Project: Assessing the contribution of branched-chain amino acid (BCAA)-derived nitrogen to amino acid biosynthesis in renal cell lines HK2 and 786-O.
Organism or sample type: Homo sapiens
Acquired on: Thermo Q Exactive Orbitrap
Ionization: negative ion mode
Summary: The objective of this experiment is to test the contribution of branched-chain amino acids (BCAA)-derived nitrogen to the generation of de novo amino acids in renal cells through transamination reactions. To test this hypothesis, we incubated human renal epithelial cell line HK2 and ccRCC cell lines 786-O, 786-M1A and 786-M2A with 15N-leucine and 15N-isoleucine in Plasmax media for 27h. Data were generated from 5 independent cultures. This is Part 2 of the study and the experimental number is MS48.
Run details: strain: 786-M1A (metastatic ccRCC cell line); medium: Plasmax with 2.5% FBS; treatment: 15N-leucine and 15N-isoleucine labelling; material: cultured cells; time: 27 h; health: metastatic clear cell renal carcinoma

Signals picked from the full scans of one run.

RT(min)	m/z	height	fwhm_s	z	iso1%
17.48	142.996	2.7e5	6	-	-
17.48	246.898	2.7e5	19	-	-
17.48	169.968	2.5e5	13	-	-
17.48	294.853	1.5e5	6	-	-
17.48	134.973	1.4e5	20	-	-
17.48	629.783	1.4e5	10	-	-
17.48	108.006	9.5e4	9	-	-
17.48	80.013	8.3e4	11	-	-
17.48	79.865	7.3e4	9	-	-
17.50	666.279	7.6e5	10	2	45
17.50	344.876	7.5e5	17	-	-
17.50	291.895	7.1e5	18	-	-
17.50	643.796	6.3e5	9	-	-
17.50	388.887	5.8e5	10	-	-
17.50	686.277	5.4e5	8	2	68
17.50	408.883	5.2e5	9	-	-
17.50	417.856	4.8e5	14	-	-
17.50	183.983	4.4e5	12	-	-
17.50	555.824	4.1e5	13	-	-
17.50	330.880	3.8e5	9	-	-
17.50	719.261	3.6e5	13	-	-
17.50	100.975	3.6e5	9	-	-
17.50	100.996	3.6e5	18	-	-
17.50	399.883	2.8e5	14	-	-
17.50	266.929	2.7e5	20	-	-
17.50	381.879	2.6e5	13	-	-
17.50	85.986	2.4e5	13	-	-
17.50	83.726	1.5e5	15	-	-
17.50	315.401	1.3e5	13	-	-
17.50	147.963	1.1e5	13	-	-
17.50	91.996	1.1e5	19	-	-
17.50	213.971	9.9e4	11	-	-
17.50	480.852	9.6e4	11	-	-
17.52	295.405	7.0e5	15	-	-
17.52	303.909	6.3e5	15	-	-
17.52	580.311	4.8e5	5	-	-
17.52	522.863	4.5e5	14	-	-
17.52	230.947	4.3e5	13	-	-
17.52	450.841	4.1e5	16	-	-
17.52	574.819	3.9e5	11	-	-
17.52	495.841	3.8e5	8	-	-
17.52	271.937	3.1e5	9	-	-
17.52	370.872	3.0e5	15	-	-
17.52	286.924	2.7e5	9	-	-
17.52	100.219	2.5e5	11	-	-
17.52	290.932	1.5e5	16	-	-
17.52	595.817	1.5e5	10	-	-
17.52	704.765	1.3e5	8	-	-
17.52	420.863	1.2e5	13	-	-
17.52	205.965	1.0e5	15	-	-
17.52	231.942	8.4e4	9	-	-
17.54	164.977	7.5e5	18	-	-
17.54	568.831	7.3e5	11	-	-
17.54	696.778	6.6e5	11	-	-
17.54	588.834	5.0e5	8	-	-
17.54	99.006	4.9e5	18	-	-
17.54	674.795	4.7e5	9	-	-
17.54	431.868	4.6e5	13	-	-
17.54	621.814	3.9e5	10	-	-
17.54	293.919	3.9e5	18	-	-
17.54	556.805	3.8e5	6	-	-
17.54	355.901	3.8e5	10	-	-
17.54	128.980	3.5e5	14	-	-
17.54	508.849	3.3e5	9	-	-
17.54	637.291	3.2e5	5	-	-
17.54	334.960	3.0e5	11	-	-
17.54	188.966	2.1e5	16	-	-
17.54	188.912	1.8e5	26	-	-
17.54	180.970	1.3e5	23	-	-
17.54	166.979	1.3e5	9	-	-
17.56	726.747	6.8e5	8	-	-
17.56	662.773	6.6e5	10	-	-
17.56	162.981	5.7e5	18	-	-
17.56	188.930	5.1e5	15	-	-
17.56	359.891	4.1e5	10	-	-
17.56	188.931	4.0e5	20	-	-
17.56	124.971	3.7e5	18	-	-
17.56	162.969	3.6e5	13	-	-
17.56	294.956	2.7e5	9	-	-
17.56	258.909	2.3e5	15	-	-
17.56	288.886	2.2e5	22	-	-
17.56	122.982	1.5e5	15	-	-
17.56	312.883	1.4e5	8	-	-
17.56	184.994	1.4e5	11	-	-
17.56	690.773	1.2e5	11	-	-
17.58	587.796	7.8e5	10	-	-
17.58	409.356	7.4e5	10	-	-
17.58	100.988	5.9e5	23	-	-
17.58	746.743	3.8e5	5	-	-
17.58	191.950	3.0e5	15	-	-
17.60	84.009	7.3e5	49	-	-
17.60	162.965	5.7e5	22	-	-
17.60	82.974	5.2e5	13	-	-
17.60	609.791	5.1e5	6	-	-
17.60	123.971	4.8e5	23	-	-
17.60	701.747	4.3e5	4	-	-
17.60	670.759	3.4e5	14	-	-
17.60	621.285	2.7e5	5	-	-
17.60	363.885	2.5e5	11	-	-
17.60	146.979	2.3e5	18	-	-
17.60	514.818	2.2e5	4	-	-
17.60	651.782	1.9e5	6	-	-
17.63	469.823	6.3e5	9	-	-
17.63	681.752	5.6e5	9	-	-
17.63	712.752	4.8e5	5	-	-
17.63	575.787	3.8e5	10	-	-
17.63	465.834	3.4e5	13	-	-
17.63	478.842	2.8e5	7	-	-
17.63	498.844	2.4e5	9	-	-
17.63	590.793	8.5e4	8	-	-
17.65	622.761	6.2e5	10	-	-
17.65	648.765	4.7e5	5	-	-
17.65	595.783	4.6e5	9	-	-
17.65	376.370	4.3e5	10	-	-
17.65	100.982	3.4e5	9	-	-
17.65	636.756	3.2e5	9	-	-
17.65	689.739	3.2e5	5	-	-
17.65	405.847	2.9e5	10	-	-
17.65	678.749	2.7e5	6	-	-
17.65	728.725	2.5e5	5	-	-
17.65	584.805	2.4e5	9	-	-
17.65	505.827	2.3e5	13	-	-
17.65	656.753	2.2e5	7	-	-
17.65	81.015	2.2e5	14	-	-
17.65	262.916	1.9e5	4	-	-
17.67	272.900	6.5e5	15	-	-
17.67	312.894	4.9e5	15	-	-
17.67	326.908	4.3e5	14	-	-
17.67	392.880	4.1e5	14	-	-
17.67	603.770	4.1e5	5	-	-
17.67	425.828	4.0e5	6	-	-
17.67	583.774	3.8e5	9	-	-
17.67	432.872	3.8e5	12	-	-
17.67	418.857	3.2e5	9	-	-
17.67	306.897	2.6e5	8	-	-
17.67	122.963	2.4e5	7	-	-
17.67	188.932	2.4e5	9	-	-
17.67	484.830	2.3e5	8	-	-
17.67	413.835	2.1e5	6	-	-
17.67	399.862	2.1e5	9	-	-
17.67	452.818	1.7e5	8	-	-
17.67	184.946	1.7e5	18	-	-
17.69	302.890	6.2e5	15	-	-
17.69	371.846	5.8e5	9	1	35
17.69	286.916	5.6e5	13	-	-
17.69	684.736	5.5e5	8	-	-
17.69	378.865	4.1e5	12	-	-
17.69	518.796	2.6e5	10	-	-
17.69	481.808	2.3e5	12	-	-
17.69	372.859	2.2e5	10	-	-
17.69	124.983	1.6e5	28	-	-
17.69	596.743	1.5e5	8	-	-
17.71	266.913	7.5e5	17	-	-
17.71	410.835	7.5e5	13	-	-
17.71	388.852	7.3e5	14	-	-
17.71	660.718	6.5e5	9	-	-
17.71	532.772	6.4e5	12	-	-
17.71	161.957	3.6e5	13	-	-
17.71	477.810	3.2e5	8	-	-
17.71	166.936	2.8e5	16	-	-
17.71	654.709	2.2e5	6	-	-
17.71	600.779	2.2e5	8	-	-
17.71	556.751	1.9e5	10	-	-
17.71	92.021	1.8e5	191	-	-
17.71	591.762	1.6e5	12	-	-
17.71	494.815	1.5e5	13	-	-
17.71	304.860	1.4e5	15	-	-
17.73	594.746	5.3e5	10	-	-
17.73	206.928	5.3e5	14	-	-
17.73	472.833	4.3e5	12	-	-
17.73	450.787	4.1e5	12	-	-
17.73	391.842	3.4e5	9	1	36
17.73	700.709	2.9e5	9	-	-
17.73	100.982	2.7e5	6	-	-
17.73	450.816	2.2e5	13	-	-
17.73	534.769	2.0e5	6	-	-
17.73	364.361	1.9e5	9	-	-
17.73	390.849	1.6e5	6	-	-
17.73	144.954	6.5e4	9	-	-
17.75	488.781	7.4e5	12	-	-
17.75	187.934	6.6e5	12	-	-
17.75	253.906	4.1e5	13	-	-
17.75	244.931	4.1e5	19	-	-
17.75	570.727	3.7e5	9	-	-
17.75	375.844	3.5e5	10	-	-
17.75	344.852	3.2e5	23	-	-
17.75	309.872	3.0e5	9	-	-
17.75	548.746	2.8e5	8	-	-
17.75	269.880	2.5e5	6	-	-
17.75	180.952	2.0e5	23	-	-
17.75	610.719	1.8e5	9	-	-
17.75	415.836	1.7e5	10	-	-
17.75	198.962	1.7e5	15	-	-
17.75	196.906	1.7e5	9	-	-
17.75	358.799	1.7e5	10	-	-
17.75	299.881	1.6e5	10	-	-
17.75	485.798	1.6e5	6	-	-
17.75	288.874	1.6e5	13	-	-
17.75	328.867	1.4e5	9	-	-
17.75	488.808	1.4e5	12	-	-
17.75	616.753	1.3e5	6	-	-
17.75	466.761	1.3e5	6	-	-
17.75	280.882	1.3e5	13	-	-
17.75	421.821	1.2e5	10	-	-
17.75	394.838	1.2e5	8	-	-
17.75	224.921	1.1e5	16	-	-
17.75	310.862	6.7e4	6	-	-
17.75	428.806	6.6e4	8	-	-
17.75	425.330	6.1e4	8	-	-
17.77	282.887	6.1e5	12	-	-
17.77	140.939	5.9e5	16	-	-
17.77	344.862	4.6e5	12	-	-
17.77	464.763	3.9e5	12	-	-
17.77	426.808	3.9e5	9	-	-
17.77	141.973	3.8e5	19	-	-
17.77	384.815	2.9e5	10	-	-
17.77	238.897	2.5e5	14	-	-
17.77	306.867	2.4e5	14	-	-
17.77	504.756	2.1e5	9	-	-
17.77	490.779	1.9e5	8	-	-
17.77	218.926	1.6e5	10	-	-
17.77	676.691	1.6e5	8	-	-
17.77	180.938	1.4e5	14	-	-
17.77	360.851	1.3e5	6	-	-
17.77	232.924	1.2e5	124	-	-
17.77	158.950	1.2e5	12	-	-
17.77	300.872	1.2e5	9	-	-
17.77	360.836	1.0e5	8	-	-
17.77	284.885	9.7e4	5	-	-
17.77	207.102	9.5e4	185	-	-
17.77	254.862	9.3e4	14	-	-
17.77	391.818	9.1e4	6	-	-
17.80	236.861	7.2e5	14	-	-
17.80	194.907	6.7e5	14	-	-
17.80	238.888	6.6e5	21	-	-
17.80	320.843	4.8e5	13	-	-
17.80	154.915	4.6e5	15	-	-
17.80	404.825	3.0e5	13	-	-
17.80	344.823	2.7e5	13	-	-
17.80	260.905	2.4e5	12	-	-
17.80	200.903	1.9e5	13	-	-
17.80	398.791	1.8e5	12	-	-
17.80	240.890	1.8e5	15	-	-
17.80	238.859	1.7e5	14	-	-
17.80	183.965	1.5e5	17	-	-
17.80	119.001	1.4e5	19	-	-
17.80	174.918	1.2e5	21	-	-
17.80	282.903	1.1e5	21	-	-
17.80	177.931	1.0e5	8	-	-
17.80	466.790	9.8e4	14	-	-
17.82	97.984	2.6e5	22	-	-
17.82	100.990	2.4e5	7	-	-
17.82	278.851	2.2e5	12	-	-
17.82	366.869	1.9e5	10	-	-
17.82	360.826	1.5e5	12	-	-
17.82	194.868	1.5e5	56	-	-
17.82	99.045	9.7e4	183	-	-
17.82	196.925	8.6e4	8	-	-
17.82	156.913	8.4e4	8	-	-
17.84	216.915	3.1e5	13	-	-
17.84	100.989	2.4e5	24	-	-
17.84	162.967	1.8e5	13	-	-
17.84	125.899	1.7e5	10	-	-
17.84	320.834	9.7e4	10	-	-
17.84	117.955	9.3e4	13	-	-
17.84	116.964	9.0e4	9	-	-
17.84	298.861	8.4e4	10	-	-
17.84	123.980	7.9e4	10	-	-
17.84	322.870	7.7e4	12	-	-
17.86	172.916	5.5e5	23	-	-
17.86	278.881	3.3e5	22	-	-
17.86	200.957	1.8e5	52	-	-
17.86	156.939	1.1e5	15	-	-
17.89	94.993	7.8e5	14	-	-
17.89	123.902	5.4e5	12	-	-
17.89	180.958	1.6e5	51	-	-
17.89	134.973	6.1e4	8	-	-
17.89	180.066	5.4e4	7	-	-
17.91	216.931	7.7e4	17	-	-
17.91	116.946	6.2e4	13	-	-
17.91	85.986	5.9e4	9	-	-
17.91	134.925	5.1e4	13	-	-
17.91	205.935	4.9e4	34	-	-
17.93	107.934	4.0e5	28	-	-
17.93	196.866	1.2e5	82	-	-
17.95	145.123	2.1e5	107	-	-
17.95	140.965	2.0e5	70	-	-
17.95	101.981	2.0e5	17	-	-
17.95	136.962	9.9e4	55	-	-
17.95	153.071	7.3e4	43	-	-
17.95	130.964	6.6e4	70	-	-
17.97	219.164	8.1e4	174	-	-
17.99	125.900	2.3e5	10	-	-
17.99	114.936	6.5e4	64	-	-
18.03	121.029	5.4e5	5	-	-
18.03	413.833	5.0e4	4	-	-
18.06	116.928	7.4e5	13	-	-
18.06	100.997	5.1e4	5	-	-
18.08	98.025	2.6e5	168	-	-
18.08	149.060	5.2e4	177	-	-
18.10	123.902	6.1e5	34	-	-
18.10	146.024	2.1e5	182	-	-
18.12	84.009	6.7e5	17	-	-
18.12	96.009	1.9e5	104	-	-
18.12	734.732	5.3e4	25	-	-
18.14	169.849	5.3e5	178	-	-
18.14	125.900	2.1e5	10	-	-
18.14	372.859	5.6e4	9	-	-
18.14	622.754	5.6e4	15	-	-
18.16	107.934	3.6e5	14	-	-
18.16	76.970	1.5e5	9	-	-
18.18	127.897	1.0e5	85	-	-
18.18	194.082	7.5e4	174	-	-
18.18	352.863	6.5e4	11	-	-
18.18	160.936	5.5e4	61	-	-
18.20	171.847	1.7e5	134	-	-
18.22	100.996	8.5e4	10	-	-
18.24	138.019	4.7e5	83	-	-
18.24	134.985	1.3e5	104	-	-
18.24	283.264	1.1e5	194	1	21
18.24	531.806	4.9e4	10	-	-
18.27	78.959	1.1e5	170	-	-
18.27	306.076	5.5e4	62	-	-
18.29	125.900	2.0e5	11	-	-
18.31	105.936	7.2e5	6	-	-
18.31	167.851	3.6e5	167	-	-
18.31	76.970	1.8e5	11	-	-
18.31	200.933	8.4e4	81	-	-
18.31	177.092	7.3e4	157	-	-
18.31	160.849	5.9e4	56	-	-
18.33	397.859	8.6e4	22	-	-
18.33	155.107	5.5e4	33	-	-
18.35	80.965	1.4e5	189	-	-
18.35	612.796	9.6e4	27	-	-
18.35	291.895	8.6e4	97	-	-
18.35	417.855	7.6e4	38	-	-
18.35	115.003	7.1e4	17	-	-
18.35	234.157	6.6e4	176	-	-
18.37	367.881	9.7e4	30	-	-
18.39	105.936	7.2e5	14	-	-
18.39	347.885	1.2e5	20	-	-
18.39	311.891	7.1e4	36	-	-
18.41	500.814	7.3e4	123	-	-
18.41	264.160	5.6e4	86	-	-
18.41	130.095	5.5e4	38	-	-
18.44	121.029	6.2e5	41	-	-
18.44	125.900	2.0e5	18	-	-
18.44	364.873	9.6e4	54	-	-
18.44	178.975	6.4e4	72	-	-
18.46	95.980	2.5e5	19	-	-
18.46	120.972	2.5e5	51	-	-
18.46	344.877	9.4e4	63	-	-
18.46	405.846	6.5e4	48	-	-
18.46	564.791	6.1e4	29	-	-
18.46	425.842	5.7e4	42	-	-
18.50	172.142	5.0e4	176	-	-
18.52	85.029	2.4e5	81	-	-
18.52	88.048	8.6e4	185	-	-
18.52	450.841	6.1e4	39	-	-
18.52	100.996	5.0e4	14	-	-
18.54	126.905	7.2e4	167	-	-
18.54	100.990	6.1e4	6	-	-
18.54	212.834	5.0e4	75	-	-
18.56	458.828	6.3e4	23	-	-
18.58	107.934	3.6e5	119	-	-
18.58	606.779	5.0e4	50	-	-
18.60	100.989	6.2e4	28	-	-
18.63	146.966	4.7e5	17	-	-
18.63	101.981	2.6e5	76	-	-
18.65	105.936	7.5e5	27	-	-
18.67	123.902	5.3e5	5	-	-
18.67	138.019	4.2e5	9	-	-
18.67	129.019	5.5e4	13	-	-
18.69	120.972	2.8e5	18	-	-
18.69	125.900	1.9e5	9	-	-
18.75	115.003	8.3e4	14	-	-
18.78	121.029	5.5e5	8	-	-
18.78	138.019	4.3e5	78	-	-
18.80	84.009	5.5e5	87	-	-
18.82	129.092	4.5e5	8	-	-
18.84	125.900	1.7e5	22	-	-
18.86	78.919	1.5e5	45	-	-
18.88	76.970	2.1e5	25	-	-
18.88	117.928	1.8e5	77	-	-
18.88	272.883	1.8e5	106	-	-
18.88	273.883	5.2e4	27	-	-
18.91	95.980	2.7e5	31	-	-
18.91	169.065	7.5e4	179	-	-
18.93	115.003	7.8e4	56	-	-
18.93	214.832	4.9e4	101	-	-
18.95	121.029	6.2e5	11	-	-
19.01	121.029	6.1e5	17	-	-
19.01	105.936	5.8e5	22	-	-
19.03	129.092	4.8e5	9	-	-
19.10	414.846	5.0e4	42	-	-
19.12	115.040	1.9e5	36	-	-
19.12	107.050	1.3e5	186	-	-
19.16	96.960	9.3e4	153	-	-
19.19	123.902	4.5e5	10	-	-
19.19	125.900	1.5e5	5	-	-
